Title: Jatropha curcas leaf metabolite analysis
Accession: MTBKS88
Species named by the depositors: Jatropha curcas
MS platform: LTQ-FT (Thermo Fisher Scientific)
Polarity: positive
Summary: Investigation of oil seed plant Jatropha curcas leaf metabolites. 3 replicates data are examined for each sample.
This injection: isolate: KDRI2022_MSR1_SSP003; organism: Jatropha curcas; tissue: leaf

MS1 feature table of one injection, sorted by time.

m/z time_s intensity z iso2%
542.732 332 5.4e4 - -
458.770 332 5.0e4 - -
778.644 332 4.8e4 - -
528.756 332 4.6e4 - -
544.730 332 4.2e4 - -
678.707 332 4.1e4 - -
626.694 332 4.0e4 - -
862.605 332 3.7e4 - -
762.669 332 3.5e4 1 83
612.718 332 3.4e4 - -
460.769 332 3.2e4 - -
846.631 332 3.2e4 - -
206.886 332 3.1e4 - -
930.592 332 3.0e4 - -
292.846 332 3.0e4 - -
710.655 332 2.7e4 - -
444.795 332 2.5e4 - -
848.629 332 2.5e4 - -
712.654 332 2.5e4 - -
780.641 332 2.4e4 - -
932.590 332 2.2e4 - -
864.603 332 2.2e4 - -
946.566 332 2.1e4 - -
647.237 333 3.3e4 - -
304.151 339 3.4e4 - -
380.032 342 2.1e4 - -
376.038 347 8.1e4 1 -
1123.680 347 3.9e4 1 23
271.188 347 2.4e4 1 -
380.032 347 2.2e4 - -
564.214 366 4.6e4 1 -
439.143 368 1.4e5 1 -
434.187 368 4.8e4 1 -
417.160 368 2.6e4 - -
235.181 368 2.6e4 - -
439.129 368 2.2e4 1 -
309.999 370 2.3e4 - -
489.076 375 6.3e4 1 -
290.076 375 2.6e4 2 -
380.108 375 2.3e4 2 -
380.032 375 2.1e4 1 -
383.116 376 3.4e4 1 -
376.038 378 1.1e5 1 -
235.181 378 5.2e4 - -
309.998 378 4.7e4 1 24
308.001 378 4.1e4 1 16
811.420 378 2.4e4 - -
365.105 381 1.1e5 - -
527.159 381 7.3e4 1 -
235.180 381 5.9e4 1 -
522.203 381 5.1e4 1 -
235.177 381 3.0e4 - -
813.184 383 4.0e4 - -
619.206 384 7.5e4 1 -
365.105 386 4.0e5 1 2
1391.454 386 4.3e4 1 -
272.134 386 3.6e4 - -
614.250 386 3.1e4 - -
707.210 388 8.7e4 - -
702.255 388 7.3e4 - -
1044.355 388 2.4e4 1 -
360.150 391 5.2e5 1 -
1044.384 391 1.7e5 1 16
1049.339 391 1.2e5 1 13
360.141 391 1.2e5 1 -
702.234 391 7.6e4 1 12
360.147 391 7.2e4 1 -
1046.331 391 6.6e4 - -
325.113 391 6.6e4 - -
1386.499 391 3.7e4 1 -
685.241 391 3.6e4 1 -
1217.388 391 2.8e4 2 -
353.602 391 2.4e4 - -
1044.313 391 2.3e4 1 45
351.125 391 2.1e4 - -
707.222 393 5.8e5 1 7
365.106 393 4.3e5 1 -
702.267 393 3.7e5 1 5
533.155 393 1.4e5 2 -
704.214 393 1.3e5 2 -
707.189 393 1.1e5 1 5
365.096 393 8.2e4 1 -
875.273 393 5.9e4 2 -
360.155 393 4.7e4 - -
376.038 395 1.0e5 - -
362.097 395 7.0e4 - -
235.181 395 6.3e4 - -
365.110 395 5.3e4 1 -
769.194 395 4.3e4 1 -
383.102 402 2.3e4 - -
404.108 404 6.0e4 - -
309.998 404 3.4e4 - -
615.145 404 2.9e4 - -
420.103 405 3.6e4 - -
309.999 407 3.2e4 - -
746.330 410 5.4e4 1 -
308.001 410 4.0e4 - -
471.096 410 3.6e4 1 -
376.039 414 1.1e5 1 -
247.042 414 2.6e4 - -
